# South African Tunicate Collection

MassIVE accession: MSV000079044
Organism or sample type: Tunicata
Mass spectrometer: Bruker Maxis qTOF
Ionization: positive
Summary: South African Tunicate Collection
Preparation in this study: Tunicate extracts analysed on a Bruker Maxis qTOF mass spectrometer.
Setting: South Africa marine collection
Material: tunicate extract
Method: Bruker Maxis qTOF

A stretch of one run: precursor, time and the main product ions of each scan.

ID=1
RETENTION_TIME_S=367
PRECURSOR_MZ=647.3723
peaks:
pico 632.344 intens. 45
pico 530.512 intens. 67
pico 403.097 intens. 87
pico 371.170 intens. 51
pico 353.160 intens. 48
pico 339.257 intens. 80
pico 338.109 intens. 221
pico 337.327 intens. 48
pico 337.238 intens. 47
pico 337.105 intens. 1000
pico 336.185 intens. 225
pico 335.266 intens. 45
pico 335.183 intens. 1000
pico 334.170 intens. 240
pico 333.168 intens. 753
pico 332.260 intens. 65
pico 315.097 intens. 91
pico 301.083 intens. 62
pico 299.096 intens. 71
pico 297.088 intens. 76
pico 220.108 intens. 50
pico 164.086 intens. 64
$$$$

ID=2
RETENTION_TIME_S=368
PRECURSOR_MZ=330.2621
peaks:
pico 330.266 intens. 1000
pico 296.190 intens. 130
pico 295.192 intens. 434
pico 267.202 intens. 367
pico 265.176 intens. 139
pico 263.072 intens. 187
pico 260.097 intens. 184
pico 255.123 intens. 135
pico 251.005 intens. 184
pico 239.132 intens. 235
pico 238.985 intens. 145
pico 230.150 intens. 184
pico 219.093 intens. 151
pico 193.118 intens. 178
pico 183.069 intens. 145
pico 179.112 intens. 139
pico 175.080 intens. 148
pico 149.059 intens. 582
pico 145.010 intens. 184
pico 144.100 intens. 151
pico 137.069 intens. 130
pico 119.089 intens. 142
$$$$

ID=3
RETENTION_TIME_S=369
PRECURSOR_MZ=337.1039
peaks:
pico 337.106 intens. 1000
pico 335.296 intens. 117
pico 335.185 intens. 358
pico 334.180 intens. 26
pico 299.204 intens. 24
pico 297.109 intens. 25
pico 278.701 intens. 41
pico 249.058 intens. 28
pico 204.101 intens. 24
pico 194.109 intens. 34
pico 177.092 intens. 34
pico 149.066 intens. 37
$$$$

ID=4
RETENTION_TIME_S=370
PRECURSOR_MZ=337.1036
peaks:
pico 337.105 intens. 1000
pico 335.295 intens. 117
pico 335.259 intens. 38
pico 335.184 intens. 120
pico 330.099 intens. 28
pico 315.144 intens. 23
pico 294.171 intens. 21
pico 248.067 intens. 28
pico 245.075 intens. 27
pico 239.045 intens. 27
pico 235.085 intens. 28
pico 233.047 intens. 27
pico 174.140 intens. 28
pico 161.096 intens. 19
pico 151.076 intens. 27
pico 121.067 intens. 30
$$$$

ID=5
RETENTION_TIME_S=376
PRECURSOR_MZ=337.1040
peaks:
pico 337.106 intens. 1000
pico 335.293 intens. 41
pico 335.181 intens. 111
pico 335.104 intens. 21
pico 321.141 intens. 19
pico 320.295 intens. 19
pico 319.294 intens. 29
pico 303.123 intens. 21
pico 295.072 intens. 27
pico 293.171 intens. 56
pico 279.151 intens. 22
pico 277.116 intens. 26
pico 273.219 intens. 17
pico 206.088 intens. 22
pico 177.055 intens. 29
pico 163.106 intens. 25
pico 157.145 intens. 26
pico 149.092 intens. 20
pico 147.123 intens. 29
$$$$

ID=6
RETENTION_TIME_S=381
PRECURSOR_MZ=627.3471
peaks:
pico 567.255 intens. 67
pico 565.236 intens. 43
pico 468.732 intens. 60
pico 338.115 intens. 54
pico 337.108 intens. 158
pico 336.179 intens. 75
pico 335.186 intens. 53
pico 334.170 intens. 371
pico 333.168 intens. 1000
pico 321.213 intens. 68
pico 319.219 intens. 44
pico 319.135 intens. 56
pico 317.217 intens. 49
pico 317.177 intens. 86
pico 317.142 intens. 80
pico 315.214 intens. 43
pico 315.160 intens. 64
pico 314.200 intens. 45
pico 277.106 intens. 43
pico 207.089 intens. 65
pico 153.092 intens. 63
pico 107.085 intens. 44
$$$$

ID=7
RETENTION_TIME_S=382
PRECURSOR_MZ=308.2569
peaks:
pico 308.261 intens. 109
pico 293.245 intens. 59
pico 293.173 intens. 324
pico 279.089 intens. 85
pico 278.024 intens. 57
pico 265.193 intens. 62
pico 256.132 intens. 61
pico 255.122 intens. 818
pico 237.113 intens. 942
pico 209.119 intens. 1000
pico 193.087 intens. 75
pico 191.107 intens. 240
pico 181.122 intens. 52
pico 174.146 intens. 52
pico 167.106 intens. 70
pico 163.115 intens. 74
pico 153.053 intens. 199
pico 149.100 intens. 63
pico 137.093 intens. 86
pico 135.115 intens. 55
pico 125.060 intens. 70
pico 111.041 intens. 156
$$$$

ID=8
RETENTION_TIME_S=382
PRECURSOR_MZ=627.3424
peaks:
pico 583.351 intens. 60
pico 533.498 intens. 63
pico 481.253 intens. 43
pico 474.164 intens. 60
pico 405.291 intens. 44
pico 371.119 intens. 75
pico 337.106 intens. 409
pico 335.181 intens. 146
pico 334.170 intens. 184
pico 333.168 intens. 1000
pico 331.168 intens. 53
pico 320.265 intens. 44
pico 319.168 intens. 41
pico 318.172 intens. 45
pico 317.166 intens. 144
pico 317.130 intens. 82
pico 315.151 intens. 59
pico 303.139 intens. 59
pico 277.105 intens. 76
pico 261.111 intens. 59
pico 243.084 intens. 61
pico 160.100 intens. 61
$$$$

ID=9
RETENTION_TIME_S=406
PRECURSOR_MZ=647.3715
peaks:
pico 626.225 intens. 65
pico 443.169 intens. 53
pico 352.170 intens. 46
pico 338.105 intens. 272
pico 337.306 intens. 53
pico 337.171 intens. 60
pico 337.105 intens. 1000
pico 336.192 intens. 103
pico 335.183 intens. 392
pico 334.173 intens. 113
pico 333.166 intens. 236
pico 332.188 intens. 52
pico 322.400 intens. 58
pico 318.181 intens. 49
pico 317.169 intens. 117
pico 310.079 intens. 67
pico 299.214 intens. 53
pico 277.105 intens. 80
pico 253.120 intens. 53
pico 240.936 intens. 58
pico 133.103 intens. 55
pico 108.101 intens. 58
$$$$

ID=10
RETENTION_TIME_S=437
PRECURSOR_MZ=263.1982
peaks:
pico 263.200 intens. 1000
pico 261.230 intens. 664
pico 261.180 intens. 321
pico 261.114 intens. 708
pico 250.150 intens. 387
pico 247.211 intens. 453
pico 246.188 intens. 358
pico 234.228 intens. 555
pico 209.118 intens. 679
pico 206.190 intens. 657
pico 203.139 intens. 664
pico 203.102 intens. 372
pico 193.159 intens. 292
pico 182.153 intens. 314
pico 149.093 intens. 438
pico 145.104 intens. 365
pico 132.079 intens. 329
pico 126.088 intens. 321
pico 124.077 intens. 613
pico 123.084 intens. 372
pico 122.097 intens. 577
pico 112.080 intens. 394
$$$$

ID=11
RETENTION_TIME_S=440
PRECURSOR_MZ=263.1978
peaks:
pico 263.197 intens. 786
pico 261.226 intens. 872
pico 261.177 intens. 521
pico 261.140 intens. 684
pico 248.244 intens. 837
pico 247.164 intens. 726
pico 246.191 intens. 513
pico 242.179 intens. 521
pico 234.225 intens. 769
pico 220.068 intens. 547
pico 210.184 intens. 880
pico 177.002 intens. 496
pico 165.165 intens. 487
pico 159.110 intens. 547
pico 151.048 intens. 530
pico 149.132 intens. 778
pico 145.100 intens. 487
pico 140.106 intens. 684
pico 124.078 intens. 709
pico 122.098 intens. 1000
pico 112.076 intens. 897
pico 54.951 intens. 496
$$$$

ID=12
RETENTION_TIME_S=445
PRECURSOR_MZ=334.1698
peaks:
pico 334.167 intens. 751
pico 332.322 intens. 924
pico 332.265 intens. 329
pico 319.260 intens. 532
pico 317.211 intens. 399
pico 297.208 intens. 335
pico 277.109 intens. 266
pico 275.136 intens. 329
pico 273.144 intens. 324
pico 232.206 intens. 341
pico 221.114 intens. 231
pico 215.113 intens. 352
pico 161.097 intens. 301
pico 150.063 intens. 480
pico 149.062 intens. 1000
pico 147.084 intens. 352
pico 141.814 intens. 329
pico 105.037 intens. 266
$$$$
